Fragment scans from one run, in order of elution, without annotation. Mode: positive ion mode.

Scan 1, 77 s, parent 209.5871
moz = [123.109, 133.079, 135.011, 148.039, 148.971, 151.094, 161.165, 163.945, 165.054, 175.999, 176.950, 181.200, 190.976, 207.769]
RelativeIntensity = [10, 20, 24, 14, 12, 16, 12, 11, 16, 84, 22, 18, 100, 16]

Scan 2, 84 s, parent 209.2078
moz = [102.980, 119.993, 123.010, 147.055, 148.066, 148.970, 151.029, 159.034, 163.059, 165.023, 176.041, 179.106, 188.930, 191.019]
RelativeIntensity = [17, 16, 25, 34, 50, 15, 13, 16, 28, 16, 76, 22, 26, 100]

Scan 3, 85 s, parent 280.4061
moz = [159.033, 161.057, 176.077, 177.049, 178.015, 179.010, 187.016, 192.016, 202.048, 205.055, 208.039, 220.020, 249.029, 262.025]
RelativeIntensity = [9, 11, 10, 18, 10, 31, 14, 12, 14, 28, 100, 12, 9, 16]

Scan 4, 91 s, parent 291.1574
moz = [189.098, 193.004, 202.972, 213.015, 217.004, 227.021, 231.020, 232.109, 243.018, 245.016, 259.008, 263.032, 264.015, 273.000]
RelativeIntensity = [4, 3, 16, 6, 3, 2, 100, 3, 2, 46, 15, 94, 4, 10]

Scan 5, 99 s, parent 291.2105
moz = [189.030, 192.998, 203.029, 213.035, 217.005, 231.000, 231.947, 245.012, 253.089, 259.017, 263.049, 264.048, 273.014, 274.059]
RelativeIntensity = [2, 3, 20, 11, 8, 100, 9, 48, 4, 15, 90, 11, 9, 3]

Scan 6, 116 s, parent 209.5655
moz = [104.960, 123.070, 133.032, 137.105, 167.020, 176.934, 177.147, 179.885, 189.978, 191.037, 191.175, 192.167, 206.928, 207.928]
RelativeIntensity = [27, 44, 16, 23, 16, 63, 42, 19, 32, 100, 21, 22, 27, 17]

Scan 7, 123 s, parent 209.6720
moz = [105.135, 109.103, 123.048, 133.012, 135.022, 137.066, 147.087, 148.996, 165.068, 179.116, 185.802, 189.979, 191.035, 191.927]
RelativeIntensity = [46, 25, 20, 12, 23, 25, 20, 69, 15, 16, 20, 33, 100, 36]

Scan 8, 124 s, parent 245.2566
moz = [120.089, 130.944, 151.025, 152.988, 186.157, 215.063, 217.057, 217.186, 224.943, 225.135, 225.904, 226.950, 227.207, 228.024]
RelativeIntensity = [100, 13, 22, 10, 21, 27, 80, 20, 11, 17, 28, 14, 11, 11]

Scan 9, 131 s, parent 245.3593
moz = [120.050, 181.046, 184.834, 186.148, 198.955, 199.995, 212.062, 215.113, 215.939, 217.062, 225.038, 226.069, 227.080, 227.926]
RelativeIntensity = [100, 29, 10, 9, 11, 15, 8, 11, 9, 65, 10, 33, 23, 8]

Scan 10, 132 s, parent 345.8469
moz = [185.124, 295.159, 299.859, 300.194, 301.035, 313.141, 314.061, 315.109, 325.953, 327.168, 328.084, 328.967, 343.862, 344.319]
RelativeIntensity = [5, 14, 9, 4, 11, 11, 100, 16, 25, 32, 25, 5, 8, 12]

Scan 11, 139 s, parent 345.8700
moz = [295.210, 301.046, 313.130, 314.102, 315.052, 317.153, 319.090, 325.949, 326.767, 327.163, 328.056, 329.006, 343.924, 344.302]
RelativeIntensity = [4, 7, 6, 100, 12, 5, 4, 16, 7, 18, 20, 7, 7, 5]

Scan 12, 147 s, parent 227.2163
moz = [151.001, 167.041, 179.114, 183.020, 184.004, 195.043, 207.011, 208.048, 209.054]
RelativeIntensity = [5, 3, 3, 100, 2, 4, 19, 6, 19]

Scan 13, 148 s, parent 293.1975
moz = [243.027, 257.048, 261.013, 273.085, 275.051, 276.027]
RelativeIntensity = [10, 9, 12, 3, 100, 8]

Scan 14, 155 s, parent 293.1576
moz = [242.998, 257.062, 260.998, 273.100, 275.056, 276.038]
RelativeIntensity = [13, 6, 12, 4, 100, 11]

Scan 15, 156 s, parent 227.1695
moz = [149.036, 151.059, 162.960, 167.050, 169.147, 179.055, 183.019, 184.072, 194.938, 196.995, 206.998, 207.874, 209.025, 209.834]
RelativeIntensity = [5, 3, 2, 3, 3, 6, 100, 4, 2, 5, 13, 3, 18, 2]

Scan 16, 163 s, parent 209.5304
moz = [105.030, 123.028, 133.165, 135.083, 137.061, 140.897, 158.990, 163.049, 167.006, 189.120, 191.032, 191.204, 191.888]
RelativeIntensity = [10, 17, 20, 24, 19, 13, 10, 13, 21, 16, 100, 11, 18]

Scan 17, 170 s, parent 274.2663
moz = [242.010, 243.013, 256.051]
RelativeIntensity = [100, 10, 17]

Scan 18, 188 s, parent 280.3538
moz = [159.096, 161.083, 163.103, 176.071, 177.062, 178.090, 179.059, 186.059, 187.053, 202.068, 205.079, 208.066, 220.054, 248.026]
RelativeIntensity = [22, 22, 17, 16, 41, 19, 24, 12, 70, 42, 48, 100, 15, 22]

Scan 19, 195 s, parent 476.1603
moz = [411.029, 412.052, 428.014, 429.026, 439.990, 440.997, 442.028, 445.983, 447.017, 456.032, 457.056, 458.043, 459.043, 460.065]
RelativeIntensity = [31, 11, 91, 29, 100, 22, 4, 17, 7, 5, 6, 66, 54, 14]

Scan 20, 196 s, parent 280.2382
moz = [159.068, 161.062, 176.091, 177.016, 179.016, 186.030, 187.014, 202.047, 205.000, 208.068, 248.039, 260.040, 261.997, 262.971]
RelativeIntensity = [29, 36, 24, 59, 24, 24, 100, 32, 39, 87, 27, 30, 42, 43]

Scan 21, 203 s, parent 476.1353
moz = [402.022, 403.187, 415.008, 416.057, 428.086, 430.019, 431.160, 432.963, 439.945, 442.047, 452.478, 457.080, 458.070, 458.944]
RelativeIntensity = [33, 45, 34, 40, 37, 35, 43, 62, 36, 33, 38, 100, 68, 77]

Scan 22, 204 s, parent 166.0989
moz = [135.831, 145.810]
RelativeIntensity = [98, 100]

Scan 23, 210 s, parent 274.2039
moz = [150.053, 214.004, 230.918, 231.111, 242.015, 243.064, 244.987, 248.910, 250.887, 252.836, 254.024, 255.069, 256.061, 257.085]
RelativeIntensity = [4, 5, 6, 4, 100, 14, 7, 4, 6, 4, 9, 35, 25, 20]

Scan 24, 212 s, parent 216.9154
moz = [117.126, 161.036, 173.022, 182.031, 183.100, 189.016, 196.990, 199.092, 199.960]
RelativeIntensity = [6, 13, 7, 6, 6, 100, 6, 3, 7]

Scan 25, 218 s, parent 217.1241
moz = [100.084, 107.116, 109.021, 113.141, 114.116, 161.133, 170.022, 171.896, 173.083, 179.019, 188.980, 198.110, 199.006, 213.883]
RelativeIntensity = [31, 35, 32, 38, 30, 85, 56, 31, 44, 36, 100, 35, 51, 47]

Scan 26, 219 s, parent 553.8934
moz = [275.005, 373.185, 391.132, 392.086, 420.258, 493.834, 518.066, 519.110, 524.049, 534.034, 535.166, 535.983, 536.425, 537.026]
RelativeIntensity = [30, 4, 14, 6, 3, 4, 3, 7, 4, 8, 51, 100, 3, 21]

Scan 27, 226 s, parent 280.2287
moz = [137.108, 161.021, 177.014, 179.011, 187.026, 202.057, 205.051, 208.049, 220.085, 246.995, 248.018, 260.060, 261.003, 262.039]
RelativeIntensity = [25, 36, 29, 58, 32, 44, 44, 48, 35, 86, 34, 100, 77, 34]

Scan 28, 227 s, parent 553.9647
moz = [373.158, 391.191, 423.087, 504.974, 511.994, 516.093, 517.219, 518.109, 519.100, 534.126, 535.185, 535.964, 536.192, 537.130]
RelativeIntensity = [22, 18, 8, 8, 8, 7, 21, 8, 12, 18, 100, 19, 29, 35]

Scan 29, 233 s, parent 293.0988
moz = [243.019, 247.032, 257.045, 261.036, 262.047, 273.038, 273.991, 275.049, 276.073]
RelativeIntensity = [11, 12, 8, 14, 3, 5, 2, 100, 9]

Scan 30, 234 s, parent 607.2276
moz = [315.051, 315.944, 521.807, 543.921, 545.945, 557.368, 562.035, 575.144, 575.960, 577.300, 588.024, 588.690, 589.932, 591.161]
RelativeIntensity = [100, 7, 5, 5, 5, 6, 5, 6, 7, 5, 14, 5, 7, 10]

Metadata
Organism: Fungi
Acquired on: amaZon X
Preparation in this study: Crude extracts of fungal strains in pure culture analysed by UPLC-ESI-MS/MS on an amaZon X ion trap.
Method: UPLC-ESI-MS/MS, amaZon X
Setting: root endosphere isolate
Material: crude extract of pure fungal culture
Dataset: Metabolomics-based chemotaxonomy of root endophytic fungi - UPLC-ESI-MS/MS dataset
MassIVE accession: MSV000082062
